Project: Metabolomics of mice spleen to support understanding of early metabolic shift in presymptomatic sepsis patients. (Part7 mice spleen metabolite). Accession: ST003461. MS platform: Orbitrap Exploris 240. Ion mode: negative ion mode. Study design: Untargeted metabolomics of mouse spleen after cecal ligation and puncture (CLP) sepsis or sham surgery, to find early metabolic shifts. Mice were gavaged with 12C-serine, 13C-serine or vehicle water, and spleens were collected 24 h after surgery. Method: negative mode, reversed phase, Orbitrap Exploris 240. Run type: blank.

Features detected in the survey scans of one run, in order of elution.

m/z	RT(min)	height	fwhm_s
134.988	10.76	2.9e4	6
488.808	10.76	2.7e4	10
397.138	10.77	6.0e4	9
312.837	10.77	5.6e4	24
494.816	10.77	3.9e4	7
259.872	10.77	3.9e4	9
131.944	10.77	3.8e4	20
385.163	10.77	2.9e4	11
611.718	10.77	2.8e4	6
102.934	10.78	8.2e4	3
191.932	10.78	5.5e4	5
87.925	10.78	4.3e4	101
748.724	10.78	4.0e4	8
178.961	10.78	3.7e4	7
308.864	10.78	3.6e4	7
290.890	10.78	3.5e4	4
236.920	10.78	3.5e4	39
466.796	10.78	3.5e4	18
292.883	10.78	3.4e4	11
455.787	10.78	3.3e4	10
616.768	10.78	3.2e4	3
365.884	10.78	3.2e4	26
495.791	10.78	3.0e4	7
100.953	10.78	2.9e4	7
335.881	10.78	2.5e4	7
624.708	10.79	3.7e4	15
302.874	10.79	3.1e4	13
657.717	10.79	2.8e4	5
321.211	10.80	7.6e4	5
672.780	10.80	4.9e4	93
541.824	10.80	3.9e4	13
199.887	10.80	3.8e4	39
679.705	10.80	3.4e4	11
128.871	10.80	3.3e4	3
248.922	10.80	3.3e4	5
507.876	10.80	3.2e4	5
321.872	10.80	3.1e4	17
330.827	10.80	2.8e4	4
256.920	10.80	2.6e4	4
750.721	10.80	2.5e4	4
233.890	10.82	3.6e4	5
204.974	10.82	3.0e4	22
579.812	10.82	2.8e4	5
860.678	10.83	4.1e4	37
728.811	10.83	3.2e4	5
557.337	10.84	8.7e4	5
274.960	10.84	3.9e4	27
318.891	10.84	3.0e4	8
147.935	10.84	2.9e4	12
539.825	10.84	2.8e4	5
687.757	10.84	2.7e4	7
606.788	10.84	2.4e4	5
250.884	10.85	4.8e4	34
155.897	10.85	3.8e4	53
324.908	10.85	3.2e4	7
102.933	10.86	7.5e4	4
236.879	10.86	2.9e4	15
414.851	10.87	4.2e4	53
285.853	10.87	4.2e4	30
186.934	10.87	3.0e4	7
192.890	10.87	2.9e4	5
102.957	10.87	2.7e4	9
293.178	10.87	2.7e4	5
193.840	10.87	2.3e4	7
309.857	10.88	4.2e4	25
766.696	10.88	3.8e4	18
482.811	10.88	2.6e4	11
601.792	10.88	2.4e4	7
219.951	10.89	8.9e4	4
117.000	10.89	3.2e4	25
130.939	10.89	3.2e4	14
131.935	10.89	3.2e4	12
306.908	10.89	3.1e4	26
319.890	10.89	2.5e4	7
288.937	10.90	4.6e4	7
474.192	10.90	4.0e4	32
221.842	10.90	3.6e4	9
582.881	10.90	3.4e4	4
276.896	10.90	3.3e4	9
130.984	10.90	3.3e4	6
142.929	10.90	3.0e4	4
189.940	10.90	2.9e4	5
612.749	10.90	2.7e4	5
350.858	10.90	2.4e4	5
102.933	10.91	8.5e4	4
175.962	10.91	4.4e4	18
305.870	10.91	4.3e4	61
398.887	10.91	4.2e4	24
594.839	10.91	3.8e4	14
561.866	10.91	3.1e4	5
343.893	10.91	2.7e4	16
557.812	10.91	2.6e4	9
397.138	10.91	2.6e4	11
565.837	10.91	2.3e4	5
156.895	10.92	3.5e4	22
178.904	10.92	3.0e4	15
201.867	10.94	4.2e4	18
157.863	10.94	3.2e4	7
617.767	10.95	3.3e4	7
330.899	10.95	2.7e4	5
367.877	10.95	2.5e4	11
114.949	10.96	3.0e4	6
523.814	10.96	2.7e4	5
463.890	10.97	3.5e4	8
451.808	10.97	3.5e4	18
131.944	10.97	3.4e4	7
417.849	10.97	3.4e4	21
284.878	10.97	3.3e4	3
335.881	10.97	2.9e4	5
403.850	10.97	2.9e4	5
219.951	10.98	9.4e4	5
480.811	10.98	5.5e4	49
573.789	10.98	5.4e4	101
308.864	10.98	5.3e4	34
178.961	10.98	3.6e4	9
187.097	10.98	3.5e4	17
189.940	10.98	3.3e4	5
598.779	10.98	2.7e4	5
530.792	10.99	4.2e4	13
344.864	10.99	4.0e4	3
557.871	10.99	3.8e4	39
266.896	10.99	3.7e4	36
86.947	10.99	3.0e4	14
147.942	10.99	2.7e4	11
533.809	10.99	2.7e4	5
101.981	11.00	4.4e4	47
748.724	11.00	3.9e4	12
184.890	11.00	3.7e4	23
251.915	11.00	3.3e4	26
256.921	11.00	3.2e4	3
790.696	11.00	2.8e4	6
369.877	11.00	2.6e4	6
186.888	11.00	2.3e4	5
507.876	11.01	3.7e4	23
181.907	11.01	3.5e4	10
348.839	11.01	3.0e4	15
550.800	11.01	2.7e4	5
102.934	11.02	7.2e4	7
372.901	11.02	3.7e4	16
337.876	11.02	3.4e4	7
290.890	11.02	3.3e4	12
468.816	11.02	3.1e4	9
678.797	11.02	2.6e4	5
126.905	11.02	2.5e4	7
462.878	11.03	7.8e4	53
544.819	11.03	4.5e4	29
271.228	11.05	3.9e4	4
333.865	11.05	3.3e4	14
186.853	11.05	2.9e4	10
261.881	11.05	2.4e4	7
219.951	11.06	1.0e5	7
519.778	11.06	4.0e4	10
119.033	11.06	2.6e4	3
778.713	11.07	4.0e4	7
384.874	11.07	3.4e4	7
100.953	11.07	3.3e4	14
327.906	11.07	2.9e4	5
193.997	11.07	2.7e4	14
128.871	11.07	2.7e4	10
520.911	11.08	3.0e4	8
630.764	11.08	2.8e4	5
517.779	11.09	3.5e4	18
418.846	11.09	2.7e4	7
314.848	11.09	2.6e4	6
591.762	11.10	3.0e4	5
616.768	11.10	2.9e4	3
204.974	11.10	2.9e4	14
102.933	11.11	7.4e4	8
793.690	11.11	4.6e4	45
541.824	11.11	3.6e4	18
538.826	11.11	3.2e4	16
394.818	11.11	2.7e4	10
220.945	11.11	2.5e4	5
411.881	11.12	6.1e4	25
579.814	11.12	3.5e4	3
285.853	11.12	3.2e4	11
328.891	11.12	3.0e4	20
246.908	11.12	2.8e4	5
186.114	11.12	2.6e4	9
350.858	11.12	2.4e4	7
186.934	11.13	4.0e4	5
284.878	11.13	3.5e4	12
156.895	11.13	3.4e4	14
117.000	11.13	3.4e4	3
136.892	11.13	3.0e4	5
134.988	11.13	2.6e4	5
238.858	11.14	3.7e4	10
116.907	11.14	3.4e4	7
162.934	11.14	2.8e4	9
790.694	11.14	2.7e4	8
309.857	11.15	3.9e4	5
482.811	11.15	2.4e4	14
538.801	11.17	4.8e4	47
149.004	11.17	4.7e4	72
340.203	11.17	3.8e4	29
203.074	11.17	3.4e4	9
306.908	11.17	3.1e4	19
191.946	11.17	3.1e4	14
343.893	11.17	2.9e4	5
223.901	11.18	9.8e4	6
